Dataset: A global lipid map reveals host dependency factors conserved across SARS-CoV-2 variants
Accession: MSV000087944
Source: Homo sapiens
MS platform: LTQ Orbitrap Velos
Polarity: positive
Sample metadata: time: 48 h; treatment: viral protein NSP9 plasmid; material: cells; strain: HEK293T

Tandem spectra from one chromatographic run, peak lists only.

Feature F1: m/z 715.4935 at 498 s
m/z	rel_int
284.1831	12
545.5054	13
579.5065	15
643.4349	14
654.6685	23
655.3588	41
656.5277	25
657.5547	32
669.2365	13
671.4781	17
679.2919	15
683.5088	18
697.4994	100
698.5762	23

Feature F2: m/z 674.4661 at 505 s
m/z	rel_int
531.4723	33
589.3976	30
600.5538	30
601.4669	23
614.4191	33
615.5496	50
616.5401	45
617.4163	18
628.4584	22
630.4942	38
638.4473	24
639.4690	18
656.5924	100
657.5012	62

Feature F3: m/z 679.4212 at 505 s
m/z	rel_int
273.2365	5
530.2242	4
575.1970	4
597.2135	6
603.4017	4
618.3047	5
619.3643	8
621.2228	20
635.4203	8
643.3543	5
660.6825	9
661.4165	51
662.3723	100
679.4156	54

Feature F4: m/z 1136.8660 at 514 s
m/z	rel_int
289.2140	46
347.1552	54
407.2566	30
425.3346	42
463.4562	27
711.4750	27
996.4323	24
1034.2213	27
1047.1429	39
1076.7030	25
1080.3978	21
1092.8009	34
1118.7952	100
1119.7390	86

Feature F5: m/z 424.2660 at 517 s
m/z	rel_int
105.0559	11
225.1330	35
301.2009	100
329.1891	8
406.3630	4

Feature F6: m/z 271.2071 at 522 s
m/z	rel_int
109.0938	14
147.0133	100
155.1144	10
159.2073	6
171.0781	6
173.1168	4
183.1206	7
189.0597	16
197.1755	19
211.1212	100
229.1306	62
240.2863	17
253.1728	99
254.2036	14

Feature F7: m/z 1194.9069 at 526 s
m/z	rel_int
289.0428	48
347.3052	29
541.3583	34
578.9013	34
675.4031	48
776.4999	28
785.0516	100
841.3604	41
896.9018	55
1047.0526	35
1164.3109	29
1176.0752	34
1177.0120	79
1194.8992	61

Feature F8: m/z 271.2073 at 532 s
m/z	rel_int
109.1327	14
123.1287	6
147.0612	72
165.1438	10
183.0500	6
189.2306	9
197.1706	8
201.2513	6
211.1408	18
215.1644	7
225.2398	11
229.1634	70
240.2656	100
253.2221	46

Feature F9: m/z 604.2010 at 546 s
m/z	rel_int
135.9447	5
327.1694	8
405.2144	70
436.2583	3
500.1052	100
526.1091	26
585.3748	3
586.4672	4
587.4669	2

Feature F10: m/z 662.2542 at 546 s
m/z	rel_int
301.2696	21
383.1941	36
576.9185	17
579.5298	100
580.4316	84
586.4088	12
601.5738	17
602.4816	18
603.5387	13
604.5063	24
617.4105	26
643.4565	73
644.4648	79
645.4832	14

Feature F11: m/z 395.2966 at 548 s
m/z	rel_int
269.2918	5
281.3058	7
299.2689	5
307.2673	8
325.2846	6
337.2900	24
339.2774	7
349.3507	7
351.3722	5
354.2356	15
359.3443	6
367.3430	15
377.2605	100
378.3014	14

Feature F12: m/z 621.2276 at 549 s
m/z	rel_int
257.2191	8
457.3525	7
477.4009	7
559.4165	7
560.4400	11
561.3929	15
562.4631	9
563.4830	20
576.4666	9
577.5598	10
585.4764	12
602.4581	52
603.4453	100
604.5395	12

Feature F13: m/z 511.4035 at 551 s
m/z	rel_int
364.1952	54
365.3484	26
410.2961	10
423.2170	7
424.3907	6
443.3497	9
451.2485	12
453.3976	29
465.3831	8
467.3901	9
475.3024	13
492.3521	15
493.3680	100
494.4153	21

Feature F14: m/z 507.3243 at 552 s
m/z	rel_int
229.0970	36
277.2391	11
395.3292	7
402.2490	13
420.3044	8
425.2498	10
447.3829	24
449.3394	14
461.3335	14
479.3527	9
488.6682	24
489.3541	100
490.4392	12
498.2404	9

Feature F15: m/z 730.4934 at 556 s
m/z	rel_int
489.1392	7
527.3129	15
543.7897	7
545.0779	42
583.3439	38
599.9874	15
601.1744	100
639.3060	4
656.5076	6
657.4506	10
672.3517	4
695.6070	6
712.2900	7
713.5781	26

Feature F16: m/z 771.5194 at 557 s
m/z	rel_int
451.3397	7
529.4325	14
530.2418	33
606.4318	8
628.3479	8
642.3918	8
659.5135	9
683.7804	15
711.4243	11
712.5175	8
713.3999	30
724.9734	8
736.5571	17
753.2987	100

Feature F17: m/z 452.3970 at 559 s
m/z	rel_int
133.0867	26
177.1130	8
184.0743	100
185.0798	4
195.1246	2
225.1971	2
239.1503	12
280.3039	5
435.3735	6
452.3968	3

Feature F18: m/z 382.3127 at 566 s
m/z	rel_int
100.0765	8
159.1349	7
184.1832	8
282.2399	41
283.2383	21
293.3462	6
300.2425	95
322.3837	8
336.3214	14
346.2804	9
354.3324	7
363.2899	70
364.3180	100
365.3052	54

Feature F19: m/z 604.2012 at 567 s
m/z	rel_int
135.9662	5
327.2994	7
405.2354	73
436.2004	3
498.7819	2
500.1550	100
526.1160	23
586.5535	3
587.4040	2

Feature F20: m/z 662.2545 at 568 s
m/z	rel_int
327.2102	15
413.2159	11
463.4963	12
533.0161	11
577.2271	18
601.5136	11
602.4679	20
603.6417	15
604.4645	12
619.5531	12
631.4304	15
643.6359	41
644.4773	100
645.3076	24

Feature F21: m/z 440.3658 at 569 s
m/z	rel_int
269.1817	5
314.3099	6
323.2794	5
336.4112	5
353.3225	9
370.2960	6
380.3124	10
382.4701	21
384.3089	9
394.2441	10
412.3385	7
421.3239	34
422.3434	100
423.3704	28

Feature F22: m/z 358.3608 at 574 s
m/z	rel_int
132.0744	10
145.1742	7
146.1288	11
240.2253	18
241.2834	20
268.3266	28
282.3253	99
297.2899	28
302.1860	14
312.2837	10
316.2968	12
326.2887	7
339.3437	97
340.3237	100

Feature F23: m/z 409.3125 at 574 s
m/z	rel_int
210.2294	5
279.2703	6
325.3335	5
327.2838	37
335.2857	5
339.3446	6
349.3085	12
351.2791	8
353.3542	15
363.4384	6
373.3205	9
390.4305	5
391.3821	100
392.3358	46

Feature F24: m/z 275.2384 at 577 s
m/z	rel_int
107.1279	6
121.1358	8
149.1593	12
163.1812	8
173.1523	5
175.2222	6
177.2228	5
187.0515	7
201.2060	13
205.1619	12
215.1433	6
247.2198	9
257.2086	100
267.7469	5

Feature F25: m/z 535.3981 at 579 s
m/z	rel_int
313.3670	9
414.9374	17
453.3858	11
459.4162	8
475.3340	10
477.4233	14
491.2011	18
493.3422	7
499.5020	11
507.5286	10
516.4276	10
517.3950	100
518.3055	29
526.9417	20

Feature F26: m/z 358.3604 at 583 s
m/z	rel_int
106.1465	10
145.1347	6
240.2483	4
248.2302	5
262.1755	4
266.2385	3
302.3109	6
312.3446	4
322.2707	6
326.3802	5
330.3045	6
339.3854	100
340.3882	86
341.3578	7

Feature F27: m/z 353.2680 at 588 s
m/z	rel_int
95.0869	1
109.1021	1
133.9917	1
152.8657	1
335.2404	2
353.2683	100

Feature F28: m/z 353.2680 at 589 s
m/z	rel_int
187.1979	8
213.2331	11
241.2011	10
279.2939	13
281.1980	22
283.1929	16
287.2472	11
292.2498	8
297.2148	11
307.2590	7
311.3369	8
325.2712	10
335.2742	100
336.3161	17

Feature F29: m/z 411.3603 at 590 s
m/z	rel_int
157.1327	9
268.2567	26
271.1021	5
299.0246	5
329.2652	24
341.3213	14
351.2599	5
365.1276	12
367.2870	5
369.3270	12
375.3137	8
383.3661	10
393.2916	100
394.3843	9

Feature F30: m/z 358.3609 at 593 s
m/z	rel_int
133.0515	3
177.1997	3
244.2821	3
259.2054	5
261.2369	4
265.2929	3
273.2589	3
276.0468	5
311.2463	3
312.2054	3
339.4199	100
340.3524	58
341.0555	3

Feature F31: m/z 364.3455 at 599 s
m/z	rel_int
253.2616	7
254.2583	22
270.2489	4
271.3138	24
272.2556	100
289.2449	5
290.2622	71
345.3242	16
346.3213	56

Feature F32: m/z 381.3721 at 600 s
m/z	rel_int
209.2619	4
227.2281	3
253.2773	6
297.2808	7
311.3456	6
315.3064	5
321.2685	9
335.3135	4
337.3930	3
339.3310	10
345.4080	16
353.4292	5
363.3107	100
364.3643	48

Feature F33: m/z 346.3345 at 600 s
m/z	rel_int
82.1071	4
83.1113	5
96.1152	4
111.1502	4
129.1651	4
135.1473	11
136.1624	4
149.1163	7
254.2739	40
271.2801	26
272.2776	100
290.2866	16
298.3666	6
328.3819	22

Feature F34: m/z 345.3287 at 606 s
m/z	rel_int
81.0585	6
83.0877	5
97.0991	6
135.1395	6
164.1552	5
252.3177	7
253.2897	31
271.3030	100
275.2860	5
284.2355	6
289.2612	19
299.3097	5
309.2397	5
327.3683	54

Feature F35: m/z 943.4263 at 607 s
m/z	rel_int
589.9977	18
751.4139	17
802.5762	19
861.7271	27
867.1049	22
869.5090	17
881.6581	16
883.6356	17
884.7875	34
885.5876	20
899.7525	30
907.6603	19
913.6951	16
925.7671	100

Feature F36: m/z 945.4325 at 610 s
m/z	rel_int
685.6454	4
686.5768	3
751.8940	3
760.7180	4
812.8030	4
825.5944	4
862.7186	4
885.3826	20
886.3878	100
887.3066	9
907.4597	7
926.9368	16
927.7874	14
928.7990	5

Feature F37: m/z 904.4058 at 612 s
m/z	rel_int
261.2055	35
268.2498	32
556.0389	29
560.4723	39
634.3162	73
677.6248	31
733.5391	44
786.6509	60
791.0282	37
804.6589	53
814.6452	33
828.6917	55
844.7026	32
886.6035	100

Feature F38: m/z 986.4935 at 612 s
m/z	rel_int
562.6306	7
756.5221	9
818.5345	8
885.3812	100
886.4324	8
904.5250	9
907.2716	12
924.8356	9
941.7680	10
942.6414	9
953.8182	7
967.8276	17
968.7662	41
969.6429	18

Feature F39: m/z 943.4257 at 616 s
m/z	rel_int
513.1100	20
660.8065	19
663.5799	19
671.5513	58
689.5791	23
789.8643	29
842.6699	34
847.5277	42
873.6127	42
880.5621	32
897.5307	19
907.5606	62
913.8112	23
925.0364	100

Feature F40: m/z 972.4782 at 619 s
m/z	rel_int
645.4630	15
661.4199	26
716.0092	16
824.3461	13
885.2438	54
887.4985	18
889.9901	20
896.4565	15
911.7135	16
912.5071	16
914.5953	22
926.5803	14
953.5657	52
954.7285	100

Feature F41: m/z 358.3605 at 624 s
m/z	rel_int
88.0519	7
106.1250	5
226.2040	6
244.2962	8
248.2485	4
270.3385	5
286.3041	3
288.2941	12
297.3424	12
316.3661	12
322.3140	4
328.2584	6
339.4126	100
340.3549	74

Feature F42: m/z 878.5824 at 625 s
m/z	rel_int
527.1774	19
637.0717	33
675.4248	21
691.8354	14
692.6944	16
693.3961	39
731.3998	58
747.7798	13
749.1692	100
796.1434	12
804.7020	13
805.5227	10
843.6094	14
860.6691	22

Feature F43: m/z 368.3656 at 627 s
m/z	rel_int
100.0140	41
128.9542	28
149.8445	28
289.0879	45
297.9731	29
298.8528	31
309.2812	100
311.7764	31
319.0952	29
324.1435	28
327.0829	55
350.2874	62
350.3450	93
351.2095	29

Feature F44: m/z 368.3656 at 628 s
m/z	rel_int
133.1341	5
250.9420	4
258.2583	5
298.2437	4
302.2320	5
309.3062	29
311.1813	8
312.3032	5
324.2939	5
326.9234	8
333.2966	7
340.3050	5
350.3021	100
351.2507	22

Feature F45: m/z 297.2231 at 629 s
m/z	rel_int
121.1028	1
185.1350	1
215.1463	1
227.8922	1
279.2121	3
287.7768	1
297.2218	100

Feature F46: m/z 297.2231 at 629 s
m/z	rel_int
97.1190	5
131.0875	7
170.1761	7
209.1503	5
212.2091	9
227.2477	9
238.3004	6
241.2814	4
247.1809	15
254.3064	6
255.2354	6
269.2080	5
278.3438	6
279.2539	100

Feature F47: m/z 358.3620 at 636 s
m/z	rel_int
109.1274	5
130.0803	6
145.0632	9
192.2048	4
245.2596	6
246.1382	6
268.2891	9
274.1730	4
280.1542	4
298.2969	8
322.3076	6
339.3195	88
340.2937	100
341.3948	6

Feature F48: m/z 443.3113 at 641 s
m/z	rel_int
317.7785	1
345.2856	1
394.6794	1
398.2530	16
399.2578	2
410.6813	1
425.3418	1
443.3107	100

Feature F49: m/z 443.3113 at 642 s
m/z	rel_int
345.4159	15
356.4104	7
358.4448	7
373.4545	7
382.4468	8
383.2993	18
385.3376	16
398.3369	54
399.2977	10
401.4437	10
407.3956	7
424.4939	23
425.4011	100
426.3525	16

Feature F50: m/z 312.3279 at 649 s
m/z	rel_int
311.2610	4
311.3158	1
312.0866	1
312.1766	1
312.2443	9
312.2783	10
312.3006	2
312.3284	100
312.3646	18

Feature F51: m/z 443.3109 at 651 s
m/z	rel_int
108.0508	1
123.1173	1
154.8569	1
172.1705	1
309.2137	2
327.2225	2
338.3445	1
345.2830	1
383.2491	1
385.1785	1
397.1000	1
398.2543	14
399.2570	2
443.3105	100

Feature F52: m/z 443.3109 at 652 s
m/z	rel_int
301.2660	7
309.2599	9
369.3257	8
373.3748	10
383.1729	38
385.2415	12
398.3325	36
399.3451	15
401.4112	8
407.3977	10
415.4485	8
424.4067	24
425.3859	100
426.4839	11

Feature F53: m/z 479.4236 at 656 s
m/z	rel_int
167.1048	6
225.1073	7
336.2731	34
377.3600	6
383.1847	5
397.2776	100
398.3446	8
411.2301	9
419.2235	6
421.2336	12
433.3854	5
437.2003	7
451.1651	5
461.3385	62

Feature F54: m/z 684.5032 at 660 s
m/z	rel_int
341.1160	14
355.1245	6
428.9752	38
597.3547	100
599.0886	6
602.4689	12
623.4617	9
624.4731	6
626.3347	19
639.6599	5
640.8516	6
648.5740	6
666.4583	34
667.4605	12

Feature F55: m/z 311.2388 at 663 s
m/z	rel_int
95.0856	1
97.1015	1
100.0045	1
124.0265	1
187.1125	1
216.8935	1
221.8655	1
228.2326	1
241.1595	1
260.2030	1
268.2643	2
282.2798	2
293.2266	2
311.2367	100

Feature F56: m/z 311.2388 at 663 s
m/z	rel_int
81.0789	9
111.1423	8
125.1521	10
151.1224	9
170.1817	8
201.2412	8
213.1715	11
237.1021	9
241.1841	8
268.3027	49
269.2796	12
275.2907	36
293.2885	100
294.3518	24

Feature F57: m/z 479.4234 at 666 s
m/z	rel_int
167.0553	5
215.2597	2
225.2586	10
254.2941	4
283.2157	2
336.3598	51
397.3694	100
398.2957	4
411.3399	4
461.3674	10

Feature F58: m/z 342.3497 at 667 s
m/z	rel_int
124.1245	3
137.9133	4
202.9355	4
225.2285	3
258.2306	3
272.7566	3
282.2886	3
283.3451	21
284.1737	3
296.3495	5
300.3443	8
306.3359	5
324.2569	100
325.3204	17

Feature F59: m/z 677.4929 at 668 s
m/z	rel_int
283.2143	9
371.2824	25
567.5679	9
601.4957	22
615.5159	15
616.7416	13
617.4997	9
618.6630	11
619.3815	68
621.4252	10
631.6102	15
633.6001	9
659.4857	100
660.5075	12

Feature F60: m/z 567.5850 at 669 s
m/z	rel_int
284.3120	100
429.4113	10
453.2868	8
469.4364	8
485.3173	7
497.4329	6
505.4461	7
507.3795	9
509.2536	16
523.4409	8
531.3817	7
549.3683	60
550.3577	14
567.5857	9
